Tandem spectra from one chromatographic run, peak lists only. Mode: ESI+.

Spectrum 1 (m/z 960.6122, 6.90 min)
339.2878(35),340.2903(7),419.2561(3),462.2967(16),463.3029(4),480.3065(100),481.3097(22),482.3141(5),482.3587(9)

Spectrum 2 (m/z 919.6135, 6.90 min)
204.0846(5),216.0625(8),339.2882(40),340.2882(12),397.2739(13),422.3072(10),440.3122(86),441.3221(16),462.2979(20),480.3054(100),481.3091(27),482.3553(15),504.3334(5),606.5517(5)

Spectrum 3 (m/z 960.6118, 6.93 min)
104.1069(4),184.0745(4),339.2891(17),340.2917(4),438.2978(4),462.2969(13),480.3051(50),481.3112(14),482.3582(100),483.3625(22),484.3609(4),522.3541(50),523.3578(19),524.3572(3)

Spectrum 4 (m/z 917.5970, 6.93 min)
104.1060(9),339.2878(33),340.2892(6),419.2526(4),438.2961(42),439.3011(10),440.3103(4),462.2965(21),463.2945(5),480.3067(92),481.3095(20),482.3575(100),483.3614(23),484.3611(3)

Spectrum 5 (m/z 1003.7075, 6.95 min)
104.1068(8),184.0713(8),438.2935(3),480.3408(28),481.3489(7),482.3583(71),483.3597(15),484.3674(3),522.3535(100),523.3565(23),524.3644(5),544.3394(6),1001.6979(13),1003.7057(34)

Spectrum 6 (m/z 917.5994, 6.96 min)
104.1055(9),339.2896(28),340.2927(7),438.2979(23),439.2985(8),462.2946(7),480.3051(44),480.3434(69),481.3122(10),481.3463(12),482.3581(100),483.3640(15),522.3565(6),544.3356(11)

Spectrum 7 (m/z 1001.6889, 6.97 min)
184.0708(7),274.0860(4),283.1255(6),480.3479(52),481.3471(8),482.3598(12),483.3593(8),504.3414(4),522.3542(100),523.3545(32),524.3652(4),544.3392(9),545.3431(5),1001.6937(24)

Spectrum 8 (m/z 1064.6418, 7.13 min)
204.0865(8),216.0598(5),310.3092(3),446.3032(8),464.3117(100),465.3205(28),466.3214(15),467.3377(4),486.2965(4),605.5503(5),875.8314(3)

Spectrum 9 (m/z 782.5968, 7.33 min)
184.0729(100),185.0737(5),337.2739(13),339.2857(4),361.2723(15),362.2713(5),363.2879(6),389.3098(9),390.3065(5),392.2924(5),420.3217(4),641.5765(5),642.5847(5),643.6140(4)

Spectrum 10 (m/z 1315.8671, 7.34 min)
184.0738(18),341.3070(12),508.3085(11),524.3704(36),525.3713(22),526.3129(45),527.3221(11),604.5305(10),605.5468(100),606.5547(33),607.5523(21),790.5498(53),791.5653(33),792.5544(14)

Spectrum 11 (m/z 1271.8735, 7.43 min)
184.0725(4),341.3070(8),464.3096(10),482.3221(100),483.3261(28),524.3676(11),605.5499(23),606.5507(9),786.6041(5),787.6025(7),788.6122(18),789.6173(9),790.5609(8),1269.9734(4)

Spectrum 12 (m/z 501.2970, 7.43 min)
120.9665(3),195.0023(3),341.3016(13),361.2766(11),363.2888(4),443.2470(9),461.2615(100),462.2717(5),477.2237(4)

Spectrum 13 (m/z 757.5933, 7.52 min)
109.1021(4),184.0731(100),185.0741(3),337.2739(16),338.2794(4),339.2861(10),340.2914(5),363.2863(12),392.2888(3),420.3215(4),618.5828(3)

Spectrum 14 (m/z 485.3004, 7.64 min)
145.9983(6),176.9929(18),192.9554(5),294.3153(4),312.3224(4),341.3048(3),365.2934(3),427.2614(7),445.2675(100),446.2686(5),448.2498(4),461.2354(5),479.2388(4),480.2394(3)

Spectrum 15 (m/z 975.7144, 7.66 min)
104.1067(5),264.2671(12),466.3258(4),508.3756(42),509.3804(10),510.3889(100),511.3936(32),512.4001(4),612.6065(6),630.6168(18),631.6191(10),632.6367(8),633.6342(4),954.7227(3)

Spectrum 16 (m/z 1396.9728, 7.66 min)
466.3271(100),467.3286(23),468.3398(7),508.3802(11),510.3938(11),511.3894(6),605.5680(5),791.5576(4),931.6486(21),932.6650(7),933.6672(7)

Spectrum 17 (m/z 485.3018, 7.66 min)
120.9655(4),123.0815(4),124.0582(3),176.9914(12),210.9793(4),311.8777(4),365.2956(5),395.2100(6),427.2505(21),445.2679(100),445.5120(4),446.2623(5),479.2433(7),482.3622(6)

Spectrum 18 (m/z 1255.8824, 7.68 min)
184.0719(14),366.1385(8),466.3276(100),467.3291(20),508.3686(15),510.4088(9),605.5456(33),606.5434(17),720.5870(7),746.5950(8),786.6032(16),788.6158(35),789.6157(9),790.5523(19)

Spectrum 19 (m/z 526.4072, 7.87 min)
104.1059(12),123.0377(8),123.1177(17),175.0722(7),181.0906(9),184.0749(19),255.2322(36),256.2387(12),311.1435(7),312.2876(100),313.2937(15),339.3006(10),341.3074(12),526.4007(15)

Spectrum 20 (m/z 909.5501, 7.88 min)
184.0733(91),185.0779(20),186.0745(14),283.0185(100),301.0277(17),627.5305(14),628.5419(14),629.5518(64),630.5499(32),631.5692(15),649.5074(13),906.7273(14),907.7142(13),909.5531(35)

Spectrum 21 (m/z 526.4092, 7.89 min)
102.0903(11),106.0513(4),123.1158(11),184.0716(20),255.2301(43),296.1081(3),312.2882(100),313.2928(15),328.2018(4),338.3020(6),341.3031(12),387.2805(4),524.4035(4),526.4047(11)

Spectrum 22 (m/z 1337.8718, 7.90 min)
168.0663(5),184.0709(6),186.0751(4),346.1393(4),366.1383(100),367.1404(22),368.1414(10),528.1852(13),690.2302(4),720.5950(6),786.5897(15),788.6078(7),824.6461(4),954.7403(5)

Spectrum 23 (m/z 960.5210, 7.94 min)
120.0800(18),237.1212(100),683.3167(10),704.2955(10),782.3857(11),791.9390(9),792.4254(13),881.1528(10),881.8149(9),890.4944(9),930.5051(9),930.8259(15),955.5405(14),956.0406(9)

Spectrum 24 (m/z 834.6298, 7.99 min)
184.0720(100),185.0770(9),361.2728(10),362.2733(5),363.2826(6),366.1371(5),389.2987(11),446.3413(4),575.4995(9),577.5123(8),578.5189(4),651.5276(11),693.6155(7),831.7116(8)

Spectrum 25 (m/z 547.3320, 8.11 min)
99.0424(4),183.0657(3),184.0719(3),263.0445(13),319.1084(37),320.1144(10),375.1727(100),376.1749(22),377.1777(5),431.2313(24),487.3070(8)

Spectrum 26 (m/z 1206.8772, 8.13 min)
184.0734(19),583.5029(3),605.5428(5),657.2294(4),718.5747(11),719.5714(11),720.5878(100),721.5902(42),722.5930(10),746.5999(3),790.5674(3)

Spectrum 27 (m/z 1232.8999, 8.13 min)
184.0724(35),366.1353(19),603.5387(4),606.5590(4),742.5753(9),743.5760(11),744.5951(12),745.5931(5),746.6044(100),746.7784(4),747.6085(63),747.6921(4),748.6079(22),787.6100(4)

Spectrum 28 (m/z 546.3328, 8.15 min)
184.0736(5),319.1091(36),320.1157(7),321.1197(5),375.1721(100),376.1753(27),377.1802(5),390.3680(4),393.1807(4),431.2352(35),432.2365(8),487.2961(4)

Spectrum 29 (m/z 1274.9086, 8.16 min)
184.0731(20),366.1461(5),603.5288(5),605.5490(21),606.5641(4),772.6067(7),784.5754(5),786.6003(47),787.6049(28),788.5250(4),788.6144(100),789.6260(44),790.5573(21),790.6152(12)

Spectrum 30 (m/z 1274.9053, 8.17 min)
184.0738(29),603.5371(7),605.5494(24),720.5911(8),768.5830(5),786.5963(45),787.5992(19),787.6719(8),788.6151(100),789.6210(38),790.5615(12),790.6208(12),791.5739(10),810.6010(6)

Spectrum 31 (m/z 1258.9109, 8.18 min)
184.0720(32),720.5719(8),721.5945(7),746.6116(7),768.5873(23),769.5897(12),770.6097(19),771.5915(10),771.6231(10),772.6200(100),773.6197(26),774.6339(21),775.6226(8),789.6207(6)

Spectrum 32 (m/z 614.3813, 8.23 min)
138.0538(68),144.0685(15),168.0642(41),169.0693(13),186.0784(26),204.0836(42),252.2605(14),264.2682(100),265.2683(27),366.1404(17),431.2193(12),502.5044(14),520.5081(54),521.5052(30)

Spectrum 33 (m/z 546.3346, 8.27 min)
153.9782(6),184.0743(12),196.0974(5),200.1506(6),201.2121(6),263.0430(8),292.0971(6),319.1113(23),335.1111(5),375.1742(100),376.1765(22),431.2364(16),473.3743(5),487.2946(11)

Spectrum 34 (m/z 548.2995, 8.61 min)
80.0588(4),104.0601(3),119.0857(100),129.0558(6),133.0654(11),184.0716(6),216.9719(3),263.1298(16),274.1680(3),293.1349(3),397.1935(4),420.3170(3),449.3645(4)

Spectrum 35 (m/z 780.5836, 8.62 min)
146.9806(6),184.0737(100),185.0748(10),337.2742(16),361.2734(26),362.2806(10),387.2864(18),388.2907(6),389.3041(34),390.3089(6),418.3036(6),597.4836(6),637.5516(5),641.5865(9)

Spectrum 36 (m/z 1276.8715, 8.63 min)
184.0732(17),720.5801(7),742.5682(11),743.5678(5),744.5864(20),745.5945(5),746.6072(100),747.6083(48),748.6078(23),749.6257(7),768.5986(5),772.6206(5),794.6052(4),810.5760(4)

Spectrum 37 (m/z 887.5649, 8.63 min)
184.0722(57),185.0761(7),265.2661(5),339.2941(5),341.3049(34),342.3122(10),345.2753(6),407.2473(4),627.5330(100),628.5370(45),629.5485(70),630.5524(18),631.5681(7),883.7365(7)

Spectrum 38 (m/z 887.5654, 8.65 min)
184.0724(32),185.0765(7),185.1306(4),311.2954(5),341.3062(19),342.3099(6),548.5535(4),627.5328(100),628.5362(42),629.5460(42),630.5458(26),631.5568(8),883.7269(5),885.7405(4)

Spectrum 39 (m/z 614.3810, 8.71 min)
98.0566(12),126.0531(16),138.0564(73),144.0649(14),168.0644(43),186.0745(19),204.0850(53),264.2664(100),265.2716(12),282.2787(13),366.1344(21),502.4933(22),520.5043(75),521.5109(22)

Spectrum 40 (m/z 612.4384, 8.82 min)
138.0545(63),143.1094(8),168.0627(9),186.0769(13),204.0865(10),208.1640(9),264.2653(100),265.2743(21),282.2829(17),339.1765(8),502.5011(12),553.3561(45),554.3605(17),612.4368(8)

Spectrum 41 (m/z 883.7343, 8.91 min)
184.0729(100),185.0760(17),341.3071(4),627.5330(14),628.5488(4),879.6956(3),880.7258(6),881.7196(6)

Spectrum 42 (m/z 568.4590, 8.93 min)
84.0836(7),101.0215(8),123.1179(30),187.9838(7),223.0917(8),284.2838(7),309.3243(6),311.3003(11),368.3504(100),369.3543(11),450.4494(6),548.3688(12),549.3735(9),568.4557(7)

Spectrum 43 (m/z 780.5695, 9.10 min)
146.9814(5),184.0730(100),337.2709(3),361.2711(6),387.2881(4),389.3041(10),390.3077(3),392.2916(3),597.4849(4),721.4793(3)

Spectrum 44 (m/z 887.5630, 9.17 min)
121.1009(6),184.0718(100),185.0767(13),237.1849(6),262.0483(7),269.2193(13),341.3093(50),605.5499(7),627.5338(79),628.5386(19),629.5515(29),630.5505(13),884.7485(12),885.7518(12)

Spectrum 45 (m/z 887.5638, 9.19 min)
93.0747(6),184.0721(100),243.1214(6),267.2663(6),283.0157(9),341.3059(33),548.5348(9),627.5338(54),628.5401(17),629.5439(40),883.7271(10),884.7427(8),885.5276(7),885.7728(7)

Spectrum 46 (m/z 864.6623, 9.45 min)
111.1179(6),162.9551(12),184.0735(100),184.1150(5),252.2641(6),264.2442(6),264.2675(12),342.3260(7),365.1775(6),389.3123(6),482.4575(5),603.5374(11),605.5512(9),862.6163(6)

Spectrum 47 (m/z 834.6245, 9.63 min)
184.0726(100),185.0750(13),361.2748(12),387.2887(3),776.5935(5),777.5907(4),830.6972(4),831.7018(3)

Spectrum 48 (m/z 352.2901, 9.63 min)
86.0958(3),93.0687(9),123.0794(6),124.9979(12),125.0318(4),137.0947(4),181.0419(4),184.0740(100),185.0775(4),205.0795(3),256.2620(6),264.2674(71),265.2736(15),335.1482(4)

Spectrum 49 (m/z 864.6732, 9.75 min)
85.0268(10),145.1081(8),184.0723(100),185.0781(12),223.1418(8),264.2727(21),520.5039(13),603.5384(8),605.5504(19),606.5427(12),722.6682(8),746.5977(8),807.5648(11),862.6127(10)

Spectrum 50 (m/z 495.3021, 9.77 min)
124.0988(5),135.1177(4),179.1309(6),181.0907(3),184.0731(9),221.1097(5),291.1535(3),360.2221(4),362.1912(3),363.1924(5),462.4023(3),477.3948(4),495.2997(100)

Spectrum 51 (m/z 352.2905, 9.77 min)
98.9843(3),103.0767(3),125.0006(16),184.0732(100),186.0760(4),240.2399(3),264.2371(6),264.2677(71),265.2747(13),280.1688(4)

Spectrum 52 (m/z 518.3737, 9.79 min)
132.1001(7),184.0717(13),229.0976(6),249.0694(6),305.1276(40),306.1318(7),307.1324(6),350.3741(10),361.1951(100),362.1969(16),417.2542(40),418.2535(16),473.3229(11),475.3094(6)

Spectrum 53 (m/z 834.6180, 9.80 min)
184.0724(100),185.0760(9),236.2382(7),264.2670(6),282.2802(4),361.2758(11),363.2879(4),474.4669(4),492.4757(22),493.4784(10),776.5932(4),816.5803(6),830.6926(5),831.7029(6)

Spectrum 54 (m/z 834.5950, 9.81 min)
146.9826(4),184.0731(100),185.0767(18),236.2386(8),264.2695(25),361.2727(9),389.3056(6),472.3569(4),474.4706(10),492.4760(44),493.4787(14),816.5765(10),817.5827(4),831.7038(5)

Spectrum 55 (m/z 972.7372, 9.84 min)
264.2676(67),265.2701(16),612.6045(21),630.6215(100),631.6154(51),632.6270(42),633.6345(13),650.6365(9),725.5619(13),757.5416(10),954.7249(28),955.7219(19),956.7311(16),957.7411(9)

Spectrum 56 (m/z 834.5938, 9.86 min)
184.0729(80),185.0741(8),236.2370(28),237.2385(9),254.2458(6),264.2670(58),265.2729(12),474.4634(16),475.4713(8),492.4776(100),493.4812(30),494.4809(7),816.5817(16),817.5922(9)

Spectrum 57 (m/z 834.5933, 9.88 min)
184.0726(83),185.0759(11),236.2363(53),237.2386(8),254.2464(10),264.2679(85),265.2692(14),282.2792(8),361.2729(9),474.4664(19),476.4821(8),492.4756(100),493.4792(33),816.5841(16)

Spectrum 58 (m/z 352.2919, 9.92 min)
86.0952(5),95.0873(5),96.0787(4),98.9874(11),123.0821(6),124.9985(8),126.0035(6),135.1165(10),149.1375(5),183.0612(7),184.0732(100),185.0797(6),264.2692(58),265.2692(11)

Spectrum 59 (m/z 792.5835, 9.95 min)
184.0729(100),185.0760(9),605.5494(25),606.5529(12),788.6166(6),789.6171(5),792.5919(3)

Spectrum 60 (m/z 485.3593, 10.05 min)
109.0990(7),121.1005(7),148.0492(12),213.1393(7),221.1124(8),240.2235(7),253.1704(7),263.0792(32),319.1453(100),320.1530(7),339.2950(7),375.2051(82),431.2629(9),485.3588(66)

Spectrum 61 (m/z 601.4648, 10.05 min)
125.0657(4),125.1330(4),127.0757(5),151.1467(4),177.1114(5),229.1937(4),256.1341(4),259.0425(4),296.1133(3),371.2136(4),375.2061(7),384.1746(4),599.4224(5),601.4639(100)

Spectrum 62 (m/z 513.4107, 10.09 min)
141.0969(3),165.0913(3),180.1143(2),183.0956(7),207.1381(3),212.0645(2),256.2542(4),283.2648(10),284.2805(3),350.1221(2),350.2975(3),384.2061(2),426.7906(3),513.4099(100)

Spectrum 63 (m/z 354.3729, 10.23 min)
86.0940(7),88.0797(8),102.0887(7),111.1161(7),116.1053(7),124.1201(7),125.0021(13),130.1217(8),184.0717(60),264.2604(31),284.2940(100),285.2964(22),295.1181(6),354.3713(85)

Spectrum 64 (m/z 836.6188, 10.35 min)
146.9824(23),184.0717(100),185.0764(14),361.2744(27),494.4904(15),512.5045(10),652.5984(11),654.6017(11),655.5691(15),693.6108(12),774.4960(14),776.5872(16),834.6148(11),836.6084(12)

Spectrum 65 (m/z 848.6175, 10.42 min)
146.9773(4),184.0724(100),250.2512(17),251.2547(3),264.2665(6),488.4736(6),489.4863(5),506.4908(39),507.4926(9),508.5029(4),791.5944(4),830.5864(6),831.5871(5),832.5936(4)

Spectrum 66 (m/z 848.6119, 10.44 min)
184.0723(100),185.0726(5),238.2508(4),250.2509(28),264.2681(5),268.2604(6),488.4773(10),506.4930(45),507.4997(17),782.5628(4),791.5823(7),792.5798(4),830.5989(15),831.5953(6)

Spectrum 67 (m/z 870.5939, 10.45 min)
146.9824(8),184.0730(97),203.1865(6),253.0983(6),305.9810(7),377.3293(6),687.5608(6),788.6376(5),810.6146(6),811.5503(10),815.5894(13),867.6866(7),868.6812(8),870.5873(100)

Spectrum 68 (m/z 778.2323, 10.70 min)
184.0730(100),299.0602(33),355.0712(53),361.2725(36),371.0991(88),372.1017(48),387.2927(38),389.3042(38),392.2915(25),429.0894(31),445.1181(39),447.1184(24),774.6233(29),776.6473(27)

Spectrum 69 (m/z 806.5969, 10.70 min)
117.0706(5),146.9822(8),184.0734(100),185.0726(6),264.2688(6),337.2715(7),361.2737(7),605.5571(4),625.5157(13),627.5334(6),749.5092(14),751.5205(5),802.6755(4),803.5722(4)

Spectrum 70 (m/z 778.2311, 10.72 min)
184.0723(100),355.0705(35),361.2732(36),371.0986(73),372.1010(28),387.2927(25),389.3010(49),392.2938(27),429.0842(21),430.0913(22),774.6237(28),775.5382(23),775.6332(26),776.6468(26)

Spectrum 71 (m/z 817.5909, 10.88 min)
146.9785(3),184.0725(100),185.0765(11),207.9971(4),633.5175(6),637.5503(4),757.5157(12),758.5167(7),759.5329(4),761.5388(6),817.6008(5)

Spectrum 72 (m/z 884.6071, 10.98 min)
171.1057(5),184.0733(100),185.0760(14),282.0830(5),355.1728(6),538.5282(7),539.5162(10),556.5292(14),557.5278(11),558.5381(6),757.5136(5),881.7158(5),882.6938(7),884.6080(99)

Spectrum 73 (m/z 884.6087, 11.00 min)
184.0723(74),185.0771(10),187.0360(8),453.2044(6),453.3380(13),454.3353(14),539.5196(4),556.5232(6),557.5291(4),558.5424(4),880.6694(5),880.7206(5),882.7126(7),884.6076(100)

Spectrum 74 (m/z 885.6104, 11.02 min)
184.0710(9),187.0359(19),453.3333(100),454.3367(31),455.3388(6),885.6063(23)

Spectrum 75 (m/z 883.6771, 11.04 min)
184.0733(18),187.0364(15),453.3327(100),454.3342(24),455.3397(4)

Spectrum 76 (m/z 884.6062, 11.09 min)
184.0729(24),211.1647(1),283.0258(1),339.2941(1),453.3293(3),538.5176(1),556.5251(3),557.5466(1),676.6698(1),880.7245(1),881.6686(1),881.7047(1),882.7034(1),884.6064(100)

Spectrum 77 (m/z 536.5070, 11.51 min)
86.0343(4),95.0862(5),95.0991(5),233.0823(5),233.2240(4),250.2504(16),262.2520(100),263.2560(23),280.2634(24),281.2657(4),282.2803(11),307.1478(4),377.1535(4),534.3354(5)

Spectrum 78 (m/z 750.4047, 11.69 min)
164.0077(3),184.0724(68),185.0755(11),307.2997(3),361.2715(15),392.2921(4),605.5544(4),606.5552(4),709.3795(100),709.4961(3),710.3805(49),711.3789(49),712.3828(17),746.5966(4)

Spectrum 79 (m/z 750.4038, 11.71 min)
164.0087(5),184.0725(66),185.0771(5),361.2714(11),362.2829(3),709.3777(100),710.3831(49),711.3771(53),712.3802(19)

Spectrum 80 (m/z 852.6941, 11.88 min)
125.0782(8),184.0735(100),184.1208(7),185.0755(8),387.3595(6),782.5710(5),794.6252(6),849.6660(6),850.6599(5),852.6813(10)

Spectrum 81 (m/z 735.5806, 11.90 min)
85.1026(8),86.0950(6),135.1165(6),184.0729(100),195.1118(5),196.1456(5),251.0871(5),253.1094(4),339.2950(12),342.3021(5),385.2696(5),499.3228(4),573.5207(5),731.8632(9)

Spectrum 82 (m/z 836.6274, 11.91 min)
110.0256(7),164.0123(6),184.0752(100),186.0790(5),207.9972(6),283.1087(5),361.2760(19),388.2953(5),653.5474(7),747.4896(6),774.6188(5),783.5853(5),832.6038(5),834.5901(8)

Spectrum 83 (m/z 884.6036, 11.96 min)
139.0149(2),153.1269(3),184.0719(29),185.0756(5),186.0770(2),363.1624(1),625.5386(2),627.5264(2),757.5610(1),816.5752(1),880.7217(2),881.7114(3),882.7219(4),884.6010(100)

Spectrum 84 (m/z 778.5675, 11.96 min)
164.0073(8),184.0717(100),185.0762(11),203.1792(5),337.2727(5),361.2741(18),385.2714(8),386.2758(5),387.2853(10),388.2905(10),389.3047(14),390.3043(6),775.5690(5),776.5422(8)

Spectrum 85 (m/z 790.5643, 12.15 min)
146.9801(7),184.0726(100),185.0739(5),605.5474(7),731.4969(10),732.4944(4),733.5101(4),735.5245(11),788.6071(7),790.5735(10)

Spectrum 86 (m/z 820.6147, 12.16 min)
146.9807(7),184.0725(100),185.0747(9),635.5291(10),637.5463(7),758.5153(12),759.5233(13),760.5265(9),761.5445(24),762.5414(12),763.5558(8),817.5729(6),818.5971(20),820.6184(20)

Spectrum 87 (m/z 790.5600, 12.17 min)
146.9821(6),184.0728(100),185.0757(4),605.5480(10),606.5527(3),731.4968(10),732.4943(5),733.5101(4),735.5257(8),788.6121(6)

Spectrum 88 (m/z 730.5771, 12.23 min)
125.0018(14),153.1659(13),184.0724(100),265.2521(13),293.1642(15),337.2724(15),339.2886(97),340.2939(28),392.2916(19),543.4912(15),589.5537(24),591.5738(24),669.4780(14),727.6114(17)

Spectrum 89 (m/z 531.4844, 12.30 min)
95.0854(9),123.0413(9),137.0565(20),149.0978(11),158.1514(10),195.0999(15),205.1153(11),239.1246(11),247.1508(10),303.1444(9),323.1529(9),475.4100(10),529.4124(13),531.4834(100)

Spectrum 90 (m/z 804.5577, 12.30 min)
146.9806(18),164.0085(9),184.0737(100),185.0780(8),621.4917(12),622.4856(6),625.5235(4),745.4736(10),749.5087(7),759.5388(5),761.5414(4),801.5621(4),802.5669(14),802.6667(8)

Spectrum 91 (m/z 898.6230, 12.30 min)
181.0835(7),193.1127(8),221.2337(6),367.1289(7),447.3058(6),448.3120(6),692.5280(6),718.6235(8),830.5830(6),839.6023(7),841.5947(7),895.5554(10),896.7465(7),898.6190(100)

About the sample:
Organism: Homo sapiens
MS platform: maXis
Study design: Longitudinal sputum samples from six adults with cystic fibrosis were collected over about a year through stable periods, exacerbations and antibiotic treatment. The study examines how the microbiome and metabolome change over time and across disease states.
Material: sputum
Method: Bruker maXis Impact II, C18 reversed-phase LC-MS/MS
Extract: ethyl acetate and methanol
Clinical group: cystic fibrosis
Project: Longitudinal CF Sputum Samples
